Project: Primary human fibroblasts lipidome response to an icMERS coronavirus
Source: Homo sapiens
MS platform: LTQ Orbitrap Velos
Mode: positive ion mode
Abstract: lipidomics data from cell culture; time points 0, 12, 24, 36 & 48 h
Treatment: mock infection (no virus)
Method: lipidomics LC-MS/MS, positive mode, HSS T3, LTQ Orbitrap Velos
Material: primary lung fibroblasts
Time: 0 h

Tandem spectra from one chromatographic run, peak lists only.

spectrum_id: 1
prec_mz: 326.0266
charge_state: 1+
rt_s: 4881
mz: [167.194, 183.063, 252.194, 265.294, 265.982, 266.943, 284.088, 289.963, 291.310, 307.359, 308.268, 309.280]
rel_int: [4, 3, 3, 8, 100, 45, 7, 4, 5, 16, 26, 20]

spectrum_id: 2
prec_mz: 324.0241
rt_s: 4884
mz: [222.977, 264.003, 264.987]
rel_int: [19, 45, 100]

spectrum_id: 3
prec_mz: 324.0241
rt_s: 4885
mz: [164.139, 178.049, 179.048, 179.975, 182.107, 192.047, 206.087, 222.077, 239.279, 263.142, 264.013, 265.088, 266.058, 280.296, 282.133, 287.184, 288.059, 294.212, 295.190, 305.312, 306.191, 307.171]
rel_int: [3, 12, 12, 7, 5, 3, 4, 4, 6, 6, 92, 100, 17, 6, 15, 5, 3, 5, 4, 33, 57, 20]

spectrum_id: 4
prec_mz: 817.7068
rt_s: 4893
mz: [183.975, 184.965, 186.012, 757.598, 758.632, 759.848, 799.872]
rel_int: [100, 27, 4, 3, 6, 4, 32]

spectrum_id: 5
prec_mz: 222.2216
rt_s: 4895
mz: [119.919, 120.011, 138.022, 161.928, 162.058, 162.925, 164.958, 180.068, 204.138, 205.974, 207.965, 222.221]
rel_int: [1, 1, 1, 1, 1, 5, 6, 2, 1, 1, 1, 100]

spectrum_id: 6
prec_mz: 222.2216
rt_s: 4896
mz: [82.968, 134.977, 138.083, 150.055, 152.108, 161.162, 162.000, 166.190, 177.159, 178.156, 179.063, 180.127, 181.011, 181.943, 186.113, 188.026, 195.169, 204.179, 205.174, 206.216, 207.051]
rel_int: [5, 4, 15, 5, 8, 5, 27, 11, 18, 23, 10, 37, 38, 21, 14, 3, 7, 100, 35, 12, 4]

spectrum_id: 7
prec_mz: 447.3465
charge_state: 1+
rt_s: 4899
mz: [85.071, 99.042, 141.064, 148.950, 289.070, 307.174, 429.423, 431.075]
rel_int: [23, 18, 79, 7, 100, 34, 3, 4]

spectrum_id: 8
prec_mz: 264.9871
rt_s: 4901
mz: [221.993, 222.977, 223.978, 224.979, 264.987]
rel_int: [8, 100, 66, 26, 71]

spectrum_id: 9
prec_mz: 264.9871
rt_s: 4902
mz: [132.101, 133.179, 134.136, 149.174, 163.132, 181.137, 182.145, 183.201, 191.227, 204.134, 205.052, 206.134, 206.962, 208.238, 209.202, 222.057, 223.159, 229.156, 246.256, 247.167, 248.227, 256.192]
rel_int: [43, 48, 15, 4, 4, 23, 9, 4, 11, 6, 20, 4, 11, 7, 5, 4, 15, 13, 11, 100, 21, 6]

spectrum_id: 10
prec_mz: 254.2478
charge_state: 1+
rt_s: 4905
mz: [100.073, 112.024, 137.061, 139.091, 155.090, 156.090, 164.105, 168.190, 169.183, 180.178, 186.972, 194.197, 195.190, 196.066, 198.192, 208.210, 219.194, 222.139, 226.185, 229.221, 236.144, 237.200]
rel_int: [48, 3, 3, 3, 7, 4, 7, 16, 19, 5, 7, 23, 18, 8, 7, 42, 9, 4, 15, 3, 100, 29]

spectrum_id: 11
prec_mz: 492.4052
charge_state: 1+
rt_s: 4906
mz: [270.331, 309.300, 325.378, 363.248, 380.463, 404.389, 429.449, 432.467, 433.455, 434.347, 435.260, 436.533, 446.418, 447.454, 450.552, 451.307, 457.301, 461.174, 468.936, 474.554, 475.483, 484.047]
rel_int: [18, 6, 8, 4, 3, 8, 4, 8, 11, 16, 3, 5, 10, 100, 4, 5, 6, 3, 4, 54, 20, 24]

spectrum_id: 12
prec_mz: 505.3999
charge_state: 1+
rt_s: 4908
mz: [132.117, 179.175, 191.113, 227.252, 277.078, 319.112, 367.145, 389.270, 414.049, 417.346, 420.205, 421.151, 443.390, 445.435, 446.414, 447.417, 464.379, 477.809, 487.437, 488.457, 496.404, 497.187]
rel_int: [4, 6, 7, 5, 5, 7, 11, 4, 8, 11, 9, 6, 9, 20, 7, 23, 8, 4, 100, 42, 13, 20]

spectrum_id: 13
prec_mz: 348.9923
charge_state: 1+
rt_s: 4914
mz: [105.046, 114.022, 135.077, 153.122, 158.189, 169.814, 203.848, 205.969, 206.966, 207.179, 219.276, 232.783, 288.985, 343.861]
rel_int: [36, 31, 24, 25, 25, 31, 27, 24, 31, 29, 30, 38, 100, 32]

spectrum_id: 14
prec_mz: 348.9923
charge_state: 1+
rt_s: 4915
mz: [83.030, 167.172, 179.013, 195.161, 205.033, 220.188, 223.256, 231.204, 249.313, 262.038, 263.112, 270.181, 275.196, 289.140, 291.216, 306.798, 314.679, 321.207, 331.300, 332.292, 340.257, 340.870]
rel_int: [8, 6, 5, 19, 8, 6, 12, 30, 5, 8, 6, 6, 24, 21, 29, 17, 8, 26, 100, 39, 7, 7]

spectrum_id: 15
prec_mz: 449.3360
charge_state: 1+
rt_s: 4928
mz: [85.116, 99.129, 141.130, 142.188, 149.041, 180.118, 288.705, 290.174, 291.201, 308.279, 309.241, 319.384, 363.284, 364.219, 389.196, 390.255, 391.229, 406.320, 421.444, 431.483, 432.392, 433.267]
rel_int: [26, 25, 70, 56, 10, 11, 21, 55, 65, 41, 57, 12, 11, 11, 30, 11, 62, 15, 12, 100, 25, 23]

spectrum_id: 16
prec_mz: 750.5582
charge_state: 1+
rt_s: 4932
mz: [103.032, 138.179, 161.203, 184.073, 185.077, 186.078, 229.035, 293.142, 305.090, 340.273, 355.375, 361.271, 444.989, 465.352, 507.940, 558.748, 583.871, 602.412, 626.579, 673.965]
rel_int: [5, 4, 5, 100, 21, 9, 5, 4, 4, 5, 4, 6, 6, 5, 5, 5, 5, 6, 15, 5]

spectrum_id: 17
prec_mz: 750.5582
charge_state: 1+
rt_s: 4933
mz: [184.113, 185.014, 364.415, 387.360, 390.392, 392.294, 399.750, 458.194, 468.697, 567.588, 577.816, 609.762, 626.657, 627.666, 663.529, 666.172, 690.616, 691.755, 693.048, 714.559, 732.698, 733.729]
rel_int: [40, 21, 24, 10, 55, 12, 8, 8, 10, 12, 8, 9, 100, 8, 15, 17, 23, 8, 11, 9, 42, 31]

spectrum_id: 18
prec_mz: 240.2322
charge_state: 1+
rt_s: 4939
mz: [100.126, 113.062, 122.935, 135.939, 152.143, 154.142, 155.116, 164.137, 168.158, 169.022, 179.157, 180.095, 181.095, 181.987, 194.096, 196.137, 198.088, 199.123, 206.201, 208.220, 222.185, 223.146]
rel_int: [28, 6, 9, 7, 10, 16, 16, 14, 7, 18, 11, 78, 97, 100, 27, 11, 11, 8, 8, 7, 47, 25]

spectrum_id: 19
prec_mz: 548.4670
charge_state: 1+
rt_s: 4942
mz: [296.150, 305.096, 306.260, 343.334, 362.289, 366.342, 379.396, 405.260, 418.204, 433.194, 449.288, 450.508, 461.444, 463.087, 473.651, 474.819, 489.420, 490.453, 530.405, 531.370, 539.848, 540.479]
rel_int: [7, 7, 16, 8, 7, 7, 6, 6, 10, 6, 7, 6, 12, 8, 8, 14, 31, 23, 55, 100, 34, 14]

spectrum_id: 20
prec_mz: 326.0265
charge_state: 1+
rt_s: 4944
mz: [210.067, 211.068, 265.043, 265.979, 266.988, 268.039, 307.259, 308.342, 309.146]
rel_int: [3, 3, 4, 100, 43, 4, 11, 19, 11]

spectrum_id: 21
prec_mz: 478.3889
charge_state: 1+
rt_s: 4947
mz: [152.116, 297.203, 319.218, 321.238, 344.033, 357.834, 405.218, 413.768, 418.505, 419.354, 420.339, 421.380, 432.394, 433.469, 435.237, 437.479, 443.362, 460.399, 461.400, 462.443, 470.410, 478.385]
rel_int: [7, 7, 14, 9, 7, 9, 7, 10, 18, 14, 21, 9, 8, 26, 7, 7, 10, 100, 62, 8, 8, 44]

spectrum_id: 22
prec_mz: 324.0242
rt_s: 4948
mz: [150.124, 164.003, 178.081, 179.060, 180.039, 223.154, 227.138, 235.216, 249.216, 263.155, 264.065, 264.989, 266.132, 281.197, 282.103, 282.929, 287.218, 288.133, 296.233, 305.265, 306.288, 307.106]
rel_int: [9, 5, 9, 6, 14, 5, 5, 6, 11, 10, 100, 87, 23, 6, 8, 4, 8, 9, 11, 29, 47, 18]

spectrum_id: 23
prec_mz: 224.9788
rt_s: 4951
mz: [95.097, 99.022, 121.031, 123.054, 137.114, 140.006, 143.040, 149.036, 153.096, 154.022, 165.112, 166.134, 168.092, 179.029, 182.137, 183.947, 197.135, 206.163, 207.115, 208.248]
rel_int: [5, 4, 3, 6, 4, 8, 3, 4, 4, 8, 8, 5, 9, 100, 15, 16, 8, 5, 65, 9]

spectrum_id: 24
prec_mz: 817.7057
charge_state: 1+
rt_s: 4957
mz: [183.973, 185.014, 186.055, 799.756, 800.662]
rel_int: [100, 17, 8, 33, 4]

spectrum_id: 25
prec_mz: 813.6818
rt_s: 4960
mz: [183.992, 689.799, 728.376, 729.468, 753.737, 754.666, 755.648, 756.692, 795.139, 795.846, 796.871]
rel_int: [100, 5, 3, 4, 5, 13, 10, 5, 5, 30, 6]

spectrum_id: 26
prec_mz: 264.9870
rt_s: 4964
mz: [221.993, 222.977, 223.978, 224.979, 264.987]
rel_int: [8, 100, 65, 27, 72]

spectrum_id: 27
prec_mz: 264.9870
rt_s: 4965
mz: [132.072, 133.111, 134.174, 135.973, 136.881, 139.121, 149.039, 154.183, 159.024, 163.145, 173.174, 177.054, 181.091, 192.086, 204.175, 205.093, 206.155, 207.074, 223.098, 229.264, 246.251, 247.171]
rel_int: [31, 64, 11, 4, 5, 5, 10, 5, 6, 5, 7, 17, 24, 4, 4, 21, 4, 13, 7, 16, 20, 100]

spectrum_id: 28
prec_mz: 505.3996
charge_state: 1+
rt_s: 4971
mz: [177.081, 184.877, 255.246, 306.231, 337.358, 388.326, 409.349, 425.291, 432.363, 439.465, 445.349, 446.220, 447.374, 461.297, 469.521, 470.354, 480.314, 487.537, 488.450, 489.380, 495.695, 497.009]
rel_int: [4, 5, 6, 4, 4, 4, 7, 5, 9, 9, 26, 4, 26, 14, 7, 5, 4, 100, 19, 8, 5, 22]

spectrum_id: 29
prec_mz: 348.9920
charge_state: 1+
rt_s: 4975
mz: [86.121, 110.109, 153.082, 183.202, 195.118, 217.110, 219.186, 236.163, 248.254, 261.235, 263.155, 267.242, 285.789, 289.143, 290.924, 305.217, 306.231, 307.083, 321.274, 325.835, 331.284, 332.255]
rel_int: [9, 7, 6, 12, 27, 7, 8, 7, 10, 8, 6, 9, 7, 13, 25, 40, 10, 16, 9, 8, 100, 10]

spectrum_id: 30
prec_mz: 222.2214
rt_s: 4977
mz: [106.903, 119.920, 120.011, 138.022, 161.928, 162.057, 162.925, 164.958, 180.069, 204.138, 205.973, 220.206, 222.221]
rel_int: [1, 1, 1, 1, 1, 1, 5, 7, 1, 2, 1, 1, 100]

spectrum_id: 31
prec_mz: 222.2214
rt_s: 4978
mz: [111.080, 143.152, 152.201, 154.082, 161.050, 162.191, 163.078, 164.097, 166.075, 179.086, 181.232, 182.040, 204.175, 205.214, 206.028, 207.092, 214.042]
rel_int: [5, 6, 5, 4, 17, 23, 33, 15, 9, 4, 18, 36, 100, 55, 6, 27, 18]

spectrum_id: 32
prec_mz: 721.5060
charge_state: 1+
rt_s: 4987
mz: [184.070, 185.228, 237.006, 270.268, 353.432, 441.268, 507.686, 534.534, 580.591, 595.459, 597.577, 609.682, 631.303, 633.512, 659.677, 661.604, 663.892, 676.633, 703.346, 704.326, 705.624, 713.348]
rel_int: [100, 16, 14, 13, 27, 23, 15, 21, 12, 44, 19, 15, 13, 22, 14, 82, 35, 16, 94, 52, 17, 25]

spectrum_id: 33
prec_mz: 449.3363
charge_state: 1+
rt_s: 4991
mz: [86.082, 141.188, 142.152, 143.149, 150.066, 267.103, 290.228, 291.181, 308.328, 309.245, 321.304, 331.302, 347.279, 375.406, 389.247, 390.421, 391.393, 406.251, 431.471, 432.464, 433.262, 440.404]
rel_int: [10, 51, 41, 6, 11, 6, 64, 90, 19, 25, 6, 6, 12, 7, 29, 27, 42, 11, 100, 7, 6, 7]

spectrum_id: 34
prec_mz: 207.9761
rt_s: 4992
mz: [206.975, 207.107, 207.147, 207.166, 207.182, 207.198, 207.976, 208.029, 208.097, 208.135, 208.170, 208.206, 208.237, 208.246, 208.255]
rel_int: [3, 1, 2, 1, 4, 4, 24, 1, 2, 2, 45, 100, 1, 1, 1]

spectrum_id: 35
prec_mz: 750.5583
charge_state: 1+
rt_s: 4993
mz: [118.895, 124.133, 134.174, 170.965, 184.073, 185.077, 186.077, 207.957, 314.663, 377.408, 526.115, 535.226, 622.520, 656.612]
rel_int: [6, 5, 5, 6, 100, 24, 6, 8, 6, 6, 6, 6, 6, 6]

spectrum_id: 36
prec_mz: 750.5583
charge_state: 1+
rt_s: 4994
mz: [184.054, 185.082, 364.651, 365.397, 387.373, 390.405, 397.315, 471.292, 479.579, 522.559, 576.583, 594.599, 626.689, 627.736, 649.642, 665.458, 666.165, 679.731, 690.597, 691.652, 732.632, 733.627]
rel_int: [77, 13, 17, 11, 21, 43, 8, 9, 13, 11, 16, 12, 100, 38, 9, 14, 15, 8, 26, 8, 91, 22]

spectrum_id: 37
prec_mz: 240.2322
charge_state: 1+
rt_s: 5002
mz: [86.099, 124.083, 136.142, 138.164, 140.135, 141.128, 150.156, 152.145, 155.199, 168.063, 169.127, 179.095, 180.107, 181.046, 182.022, 183.166, 194.197, 199.125, 204.257, 212.222, 222.212, 223.170]
rel_int: [56, 6, 7, 7, 7, 5, 18, 7, 10, 11, 10, 13, 89, 100, 67, 7, 22, 8, 8, 9, 69, 42]

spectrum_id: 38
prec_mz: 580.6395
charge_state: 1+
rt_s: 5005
mz: [296.349, 325.371, 520.431, 521.383, 522.361, 562.654, 563.669, 572.719]
rel_int: [9, 6, 6, 6, 7, 100, 77, 6]

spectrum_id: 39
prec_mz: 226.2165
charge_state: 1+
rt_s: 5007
mz: [86.084, 98.064, 123.131, 137.089, 138.872, 140.137, 141.135, 155.166, 156.100, 164.179, 166.072, 167.092, 180.158, 181.118, 182.997, 184.113, 185.009, 193.221, 198.160, 208.236, 209.165]
rel_int: [100, 5, 6, 6, 4, 14, 21, 16, 4, 8, 99, 45, 21, 7, 4, 18, 15, 4, 7, 48, 26]

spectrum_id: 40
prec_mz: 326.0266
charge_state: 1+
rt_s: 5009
mz: [181.076, 226.242, 264.964, 265.991, 266.998, 268.191, 284.172, 308.014, 309.095]
rel_int: [5, 3, 6, 100, 40, 5, 6, 30, 11]

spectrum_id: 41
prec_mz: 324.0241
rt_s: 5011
mz: [222.977, 264.003, 264.987]
rel_int: [43, 40, 100]

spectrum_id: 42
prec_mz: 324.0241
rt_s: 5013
mz: [151.107, 179.228, 180.047, 206.215, 225.098, 239.194, 251.298, 253.202, 264.100, 265.076, 266.103, 267.285, 281.162, 282.101, 283.091, 287.212, 288.277, 289.297, 292.230, 305.251, 306.308, 307.288]
rel_int: [7, 7, 19, 5, 6, 9, 6, 5, 100, 99, 34, 5, 13, 5, 4, 8, 22, 17, 6, 38, 82, 35]

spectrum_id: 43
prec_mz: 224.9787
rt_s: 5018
mz: [123.019, 141.085, 151.065, 161.187, 165.122, 166.977, 168.178, 179.003, 180.107, 182.032, 183.129, 184.013, 207.155, 208.076]
rel_int: [4, 4, 4, 5, 11, 8, 4, 95, 6, 6, 18, 20, 100, 16]

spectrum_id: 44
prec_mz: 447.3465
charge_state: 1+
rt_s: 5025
mz: [85.064, 99.066, 141.051, 148.973, 289.110, 307.195]
rel_int: [21, 16, 78, 6, 100, 33]

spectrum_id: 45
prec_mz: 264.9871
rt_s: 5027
mz: [221.993, 222.977, 223.978, 224.979, 264.987]
rel_int: [9, 100, 71, 28, 78]

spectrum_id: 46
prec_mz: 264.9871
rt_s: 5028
mz: [132.113, 133.055, 134.094, 135.055, 150.087, 151.164, 166.046, 177.081, 181.204, 191.113, 194.023, 205.085, 207.087, 209.222, 219.252, 221.111, 222.217, 223.125, 229.155, 246.197, 247.153, 248.135]
rel_int: [90, 81, 14, 11, 5, 6, 7, 17, 19, 5, 6, 13, 16, 5, 10, 7, 7, 16, 5, 5, 100, 7]

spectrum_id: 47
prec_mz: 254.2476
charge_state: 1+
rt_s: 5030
mz: [86.109, 100.128, 150.074, 155.002, 163.153, 164.151, 168.158, 169.103, 180.118, 194.145, 195.193, 196.237, 197.231, 208.128, 212.063, 213.155, 218.176, 219.209, 222.138, 226.092, 236.252, 237.194]
rel_int: [31, 56, 8, 16, 10, 15, 25, 33, 16, 35, 34, 12, 12, 15, 42, 10, 23, 13, 10, 26, 100, 51]

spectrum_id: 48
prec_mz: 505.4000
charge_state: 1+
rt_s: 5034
mz: [179.053, 283.142, 319.088, 372.246, 393.365, 417.270, 437.099, 444.748, 447.431, 448.444, 459.189, 460.439, 461.492, 462.376, 463.070, 469.386, 478.517, 486.938, 487.571, 488.495, 490.027, 497.087]
rel_int: [16, 7, 12, 6, 6, 7, 8, 8, 31, 5, 6, 11, 9, 7, 6, 19, 5, 17, 100, 17, 9, 65]

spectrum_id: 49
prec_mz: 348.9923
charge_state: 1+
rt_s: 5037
mz: [138.002, 160.009, 266.825, 272.161, 288.980, 313.747]
rel_int: [41, 45, 49, 43, 100, 34]

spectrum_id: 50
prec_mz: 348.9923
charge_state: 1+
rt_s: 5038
mz: [122.135, 161.980, 163.184, 175.193, 178.902, 187.091, 195.163, 211.196, 263.323, 273.328, 289.180, 291.159, 292.105, 303.309, 305.202, 307.203, 308.039, 313.286, 330.204, 331.347, 332.324, 340.288]
rel_int: [5, 5, 6, 8, 30, 5, 9, 6, 6, 7, 27, 17, 5, 14, 5, 8, 7, 5, 9, 100, 16, 26]

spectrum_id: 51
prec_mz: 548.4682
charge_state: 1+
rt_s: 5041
mz: [305.295, 306.171, 394.174, 417.743, 418.460, 419.371, 461.287, 462.959, 474.352, 475.508, 477.333, 487.285, 488.377, 489.377, 490.441, 491.419, 503.041, 504.295, 513.428, 530.445, 531.546, 540.208]
rel_int: [10, 20, 7, 10, 12, 14, 7, 12, 11, 89, 7, 10, 17, 28, 27, 15, 14, 13, 7, 49, 100, 43]

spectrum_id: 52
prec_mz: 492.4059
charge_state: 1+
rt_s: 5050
mz: [208.260, 224.026, 267.254, 270.297, 280.251, 302.322, 314.112, 380.233, 404.319, 406.925, 408.308, 432.275, 433.219, 434.343, 447.419, 451.268, 456.319, 457.387, 464.567, 474.362, 475.516, 484.446]
rel_int: [8, 6, 7, 20, 5, 4, 7, 5, 10, 17, 10, 23, 9, 25, 100, 5, 7, 4, 7, 39, 28, 7]

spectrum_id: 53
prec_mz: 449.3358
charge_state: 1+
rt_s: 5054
mz: [99.095, 140.979, 142.162, 149.040, 179.099, 183.171, 221.065, 289.027, 290.231, 291.201, 308.358, 309.268, 361.394, 365.242, 375.224, 389.271, 391.065, 392.079, 405.663, 413.443, 432.516, 433.253]
rel_int: [26, 86, 67, 11, 12, 12, 12, 20, 84, 100, 16, 37, 16, 17, 18, 32, 35, 21, 11, 17, 26, 22]

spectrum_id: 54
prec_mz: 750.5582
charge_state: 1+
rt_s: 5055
mz: [135.051, 184.073, 185.077, 206.964, 552.374, 604.360, 626.578, 732.674, 744.609]
rel_int: [5, 100, 20, 5, 6, 5, 16, 6, 5]

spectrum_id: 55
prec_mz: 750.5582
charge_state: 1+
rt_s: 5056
mz: [184.053, 361.351, 364.268, 386.676, 387.350, 390.463, 484.446, 507.954, 551.948, 557.573, 569.450, 626.692, 665.763, 674.583, 690.688, 692.581, 706.015, 707.649, 714.697, 716.191, 732.794, 733.668]
rel_int: [50, 23, 24, 16, 17, 42, 10, 10, 17, 15, 11, 100, 15, 11, 47, 14, 12, 35, 18, 14, 57, 19]

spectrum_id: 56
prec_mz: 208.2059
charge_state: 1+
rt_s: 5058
mz: [207.181, 207.197, 207.976, 208.096, 208.121, 208.135, 208.170, 208.206, 208.238, 208.245]
rel_int: [2, 2, 23, 2, 1, 2, 46, 100, 1, 1]

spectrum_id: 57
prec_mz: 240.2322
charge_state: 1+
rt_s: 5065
mz: [69.066, 72.054, 86.073, 136.116, 137.117, 140.130, 154.173, 155.141, 164.164, 166.119, 169.180, 179.099, 180.081, 181.037, 181.986, 182.919, 194.226, 199.190, 208.222, 212.133, 222.211, 223.175]
rel_int: [6, 13, 67, 7, 8, 7, 11, 17, 10, 8, 18, 9, 80, 100, 87, 12, 21, 7, 9, 10, 59, 24]

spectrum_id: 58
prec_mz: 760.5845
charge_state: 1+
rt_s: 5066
mz: [184.022, 742.898, 743.716]
rel_int: [100, 4, 8]

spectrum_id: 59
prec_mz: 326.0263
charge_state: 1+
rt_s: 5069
mz: [222.994, 223.978, 224.979, 266.005, 266.989]
rel_int: [3, 5, 33, 41, 100]

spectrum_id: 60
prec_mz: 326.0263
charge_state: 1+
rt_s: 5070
mz: [181.059, 238.200, 265.216, 266.018, 267.048, 268.144, 282.221, 284.182, 290.337, 291.172, 298.258, 307.299, 308.296, 309.298]
rel_int: [7, 3, 7, 100, 46, 5, 4, 3, 3, 4, 4, 6, 25, 8]

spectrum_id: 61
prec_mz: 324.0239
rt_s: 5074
mz: [95.038, 152.131, 153.098, 165.111, 169.066, 179.030, 180.031, 217.258, 236.282, 239.032, 264.058, 264.973, 266.103, 278.256, 281.333, 282.268, 283.096, 295.328, 296.259, 305.306, 306.250, 307.159]
rel_int: [6, 6, 4, 5, 5, 8, 10, 4, 8, 8, 100, 99, 26, 8, 9, 12, 5, 5, 8, 19, 50, 14]

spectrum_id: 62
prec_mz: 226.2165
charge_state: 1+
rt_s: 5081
mz: [72.094, 86.064, 100.103, 123.139, 126.091, 138.126, 140.071, 141.116, 150.076, 152.093, 155.084, 166.076, 167.151, 168.191, 169.163, 180.104, 184.101, 185.037, 194.217, 208.208, 209.099]
rel_int: [33, 62, 18, 5, 3, 5, 9, 22, 4, 4, 16, 100, 11, 4, 10, 15, 10, 9, 6, 54, 19]

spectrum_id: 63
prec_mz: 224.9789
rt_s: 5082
mz: [104.946, 123.013, 126.055, 138.053, 141.036, 151.048, 163.154, 164.101, 165.029, 166.052, 167.021, 168.082, 169.124, 178.981, 183.139, 184.025, 189.194, 192.015, 197.131, 197.772, 207.133, 208.100]
rel_int: [5, 5, 3, 6, 4, 16, 4, 6, 24, 11, 9, 4, 3, 100, 20, 17, 9, 4, 18, 5, 65, 6]
